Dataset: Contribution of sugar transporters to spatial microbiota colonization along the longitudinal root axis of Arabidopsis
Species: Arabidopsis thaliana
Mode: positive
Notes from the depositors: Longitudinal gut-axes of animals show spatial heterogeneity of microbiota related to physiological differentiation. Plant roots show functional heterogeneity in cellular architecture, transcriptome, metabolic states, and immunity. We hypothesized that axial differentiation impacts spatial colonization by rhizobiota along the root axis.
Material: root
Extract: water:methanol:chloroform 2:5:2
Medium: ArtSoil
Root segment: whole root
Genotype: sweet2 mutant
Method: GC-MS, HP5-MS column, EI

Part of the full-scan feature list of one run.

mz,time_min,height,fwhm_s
169.0,21.95,2.6e4,1
243.1,21.95,2.5e4,2
129.0,21.95,2.4e4,2
271.1,21.95,2.4e4,2
103.0,21.95,2.1e4,2
450.2,21.95,1.7e4,1
204.1,21.99,1.2e5,2
191.0,21.99,2.7e4,2
73.1,22.15,6.1e4,3
355.1,22.15,7.3e4,2
221.1,22.15,7.1e4,2
281.0,22.15,6.4e4,2
429.1,22.15,5.0e4,2
295.1,22.15,2.4e4,2
341.0,22.15,2.0e4,2
503.2,22.16,1.8e4,2
431.1,22.16,1.5e4,2
217.1,22.75,2.4e4,3
281.0,22.88,4.9e4,3
221.1,22.88,4.6e4,2
355.1,22.88,4.5e4,2
429.1,22.88,3.1e4,2
295.1,22.88,1.7e4,2
341.0,22.88,1.5e4,3
297.1,23.06,1.5e4,2
129.0,23.32,1.8e4,2
343.3,23.33,1.5e4,2
83.1,23.52,2.2e4,2
129.0,23.52,1.6e4,2
217.1,23.68,2.4e4,3
393.2,23.68,1.6e4,2
221.1,23.71,3.6e4,2
355.1,23.71,3.3e4,3
429.1,23.71,2.2e4,2
129.1,23.92,1.2e5,2
73.1,23.92,4.6e4,3
145.1,23.92,4.2e4,2
121.1,23.92,4.1e4,2
95.1,23.92,4.0e4,2
119.1,23.92,3.6e4,2
255.2,23.92,3.5e4,2
133.1,23.92,3.2e4,2
81.1,23.92,2.9e4,2
159.1,23.92,2.8e4,2
161.1,23.92,2.8e4,2
105.1,23.92,2.7e4,2
135.1,23.92,2.6e4,2
109.1,23.92,2.5e4,2
275.3,23.92,2.4e4,2
160.1,23.92,2.4e4,2
149.1,23.92,2.3e4,3
69.1,23.92,2.0e4,3
71.1,23.92,2.0e4,2
93.1,23.92,1.9e4,2
91.1,23.92,1.8e4,2
173.1,23.92,1.7e4,2
396.4,23.93,1.2e5,2
357.4,23.93,1.2e5,2
381.4,23.93,5.2e4,2
486.5,23.93,5.2e4,2
107.1,23.93,3.4e4,2
356.3,23.93,3.3e4,2
217.1,23.93,2.4e4,3
163.1,23.93,2.3e4,2
143.1,23.93,2.2e4,2
213.1,23.93,2.0e4,2
85.1,23.93,2.0e4,2
120.1,23.93,1.9e4,2
471.4,23.93,1.7e4,2
111.1,23.93,1.5e4,2
221.1,24.68,2.6e4,3
355.1,24.68,2.3e4,3
429.1,24.68,1.6e4,3
361.2,24.68,7.7e4,3
217.1,24.68,4.4e4,3
73.1,24.68,4.3e4,4
204.1,24.68,2.7e4,3
437.2,24.69,1.7e4,3
355.1,25.84,1.5e4,4
221.1,25.85,1.8e4,4
